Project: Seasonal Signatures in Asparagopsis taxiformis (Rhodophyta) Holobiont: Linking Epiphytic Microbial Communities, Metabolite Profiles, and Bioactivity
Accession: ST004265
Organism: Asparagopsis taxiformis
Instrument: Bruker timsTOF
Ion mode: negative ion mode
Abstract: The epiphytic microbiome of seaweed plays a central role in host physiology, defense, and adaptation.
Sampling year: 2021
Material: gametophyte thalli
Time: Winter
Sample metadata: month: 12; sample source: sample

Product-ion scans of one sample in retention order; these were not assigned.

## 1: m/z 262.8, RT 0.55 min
> 126.9 100
> 218.8 46
> 220.8 6
> 180.8 3

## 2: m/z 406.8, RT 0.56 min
> 160.9 100
> 406.8 53
> 184.8 46
> 182.8 39
> 126.9 38
> 310.8 37
> 163.9 36
> 174.8 36
> 184.8 34
> 180.8 28
> 228.8 22

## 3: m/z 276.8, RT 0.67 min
> 126.9 100
> 276.8 42

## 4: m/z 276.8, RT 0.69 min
> 126.9 100
> 276.8 71

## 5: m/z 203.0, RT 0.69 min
> 157.0 100

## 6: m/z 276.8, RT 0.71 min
> 126.9 100
> 276.8 30

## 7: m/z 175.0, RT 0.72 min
> 133.0 100

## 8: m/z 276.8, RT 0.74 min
> 126.9 100
> 276.8 66
> 276.8 6

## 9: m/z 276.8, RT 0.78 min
> 126.9 100
> 276.8 64

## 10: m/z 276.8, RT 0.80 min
> 126.9 100
> 276.8 69

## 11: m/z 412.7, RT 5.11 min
> 250.8 100
> 252.8 19
> 238.7 12

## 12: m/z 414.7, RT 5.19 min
> 252.8 100
> 250.8 55
> 159.0 6

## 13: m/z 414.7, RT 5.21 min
> 252.8 100
> 250.8 57
> 204.9 9
> 133.0 6

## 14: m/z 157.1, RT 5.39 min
> 117.0 100

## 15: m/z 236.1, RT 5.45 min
> 177.1 100
> 190.1 84

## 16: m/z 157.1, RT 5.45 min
> 157.1 100

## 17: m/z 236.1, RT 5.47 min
> 192.1 100
> 177.1 75

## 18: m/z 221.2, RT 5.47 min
> 221.2 100

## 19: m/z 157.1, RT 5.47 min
> 157.1 100

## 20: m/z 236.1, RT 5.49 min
> 177.1 100

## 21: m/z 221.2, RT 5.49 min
> 221.2 100

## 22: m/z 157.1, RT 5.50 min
> 117.0 100

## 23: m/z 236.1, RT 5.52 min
> 177.1 100

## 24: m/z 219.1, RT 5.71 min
> 219.1 100

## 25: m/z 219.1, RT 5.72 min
> 219.1 100
> 126.9 46

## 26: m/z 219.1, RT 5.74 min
> 219.1 100
> 126.9 21

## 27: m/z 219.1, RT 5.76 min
> 219.1 100
> 126.9 7
> 218.9 5

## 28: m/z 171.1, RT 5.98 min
> 125.1 100

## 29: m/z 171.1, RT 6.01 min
> 171.1 100

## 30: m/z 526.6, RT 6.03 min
> 126.9 100
> 250.8 52
> 366.7 28

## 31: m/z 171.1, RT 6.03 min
> 171.1 100

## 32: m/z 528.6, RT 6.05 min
> 250.8 100
> 368.7 55

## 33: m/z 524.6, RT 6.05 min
> 126.9 100

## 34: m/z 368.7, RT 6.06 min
> 167.1 100

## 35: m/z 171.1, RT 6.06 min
> 171.1 100

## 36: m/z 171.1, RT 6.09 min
> 171.1 100

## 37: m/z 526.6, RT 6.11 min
> 126.9 100

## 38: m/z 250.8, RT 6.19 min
> 163.0 100
> 188.9 88

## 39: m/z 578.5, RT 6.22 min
> 254.7 100
> 252.8 47
> 322.7 9
> 242.8 6
> 126.9 4
> 255.8 3
> 320.7 3
> 240.8 2

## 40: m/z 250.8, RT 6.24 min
> 251.1 100
> 188.9 76

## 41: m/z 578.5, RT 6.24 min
> 254.7 100
> 252.8 80
> 320.7 6
> 240.8 4

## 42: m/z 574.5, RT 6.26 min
> 252.8 100
> 250.8 49
> 254.7 38
> 240.8 5
> 320.7 5
> 242.8 4
> 248.8 2

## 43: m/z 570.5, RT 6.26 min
> 250.8 100
> 252.8 57
> 248.8 31
> 318.7 7
> 240.8 5
> 238.8 5
> 254.7 4
> 320.7 4

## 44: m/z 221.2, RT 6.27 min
> 221.2 100

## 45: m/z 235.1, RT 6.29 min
> 177.1 100
> 235.1 72
> 218.1 38
> 190.1 27
> 192.1 24

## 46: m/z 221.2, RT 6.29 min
> 221.2 100

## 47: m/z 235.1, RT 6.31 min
> 235.1 100
> 220.1 57
> 177.1 50

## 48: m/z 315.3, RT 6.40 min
> 315.3 100
> 315.2 14
> 297.2 8
> 313.2 6

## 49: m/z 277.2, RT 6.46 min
> 277.2 100
> 277.2 88

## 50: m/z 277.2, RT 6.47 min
> 277.2 100

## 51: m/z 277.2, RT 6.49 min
> 277.2 100

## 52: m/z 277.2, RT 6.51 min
> 277.2 100

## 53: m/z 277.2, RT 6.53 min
> 277.2 100

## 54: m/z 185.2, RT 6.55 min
> 185.2 100

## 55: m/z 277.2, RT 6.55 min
> 277.2 100

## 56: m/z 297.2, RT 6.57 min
> 297.2 100
> 183.0 23
> 198.0 8

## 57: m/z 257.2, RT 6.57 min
> 257.2 100

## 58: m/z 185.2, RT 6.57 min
> 185.2 100

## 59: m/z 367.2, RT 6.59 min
> 367.2 100
> 265.2 15
> 367.2 8

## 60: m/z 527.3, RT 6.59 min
> 527.3 100
> 126.9 13

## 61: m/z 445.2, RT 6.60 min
> 126.9 100
> 434.1 75

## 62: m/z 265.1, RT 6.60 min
> 265.1 100

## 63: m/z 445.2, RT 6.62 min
> 429.3 100

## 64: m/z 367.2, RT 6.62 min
> 367.2 100
> 265.2 6

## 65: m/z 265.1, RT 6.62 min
> 265.1 100

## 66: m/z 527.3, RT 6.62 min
> 527.3 100
> 126.9 24

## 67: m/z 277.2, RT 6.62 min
> 277.2 100

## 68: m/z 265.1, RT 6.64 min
> 265.1 100
> 203.2 5

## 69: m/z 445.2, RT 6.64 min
> 300.2 100

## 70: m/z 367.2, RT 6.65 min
> 367.2 100
> 349.2 6

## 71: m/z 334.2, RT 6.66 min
> 334.2 100
> 294.9 24
> 188.9 21
> 143.2 16

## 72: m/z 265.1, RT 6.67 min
> 265.1 100
> 114.6 3
> 205.2 3

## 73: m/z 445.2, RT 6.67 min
> 190.9 100
> 116.9 88

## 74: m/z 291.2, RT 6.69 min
> 291.2 100
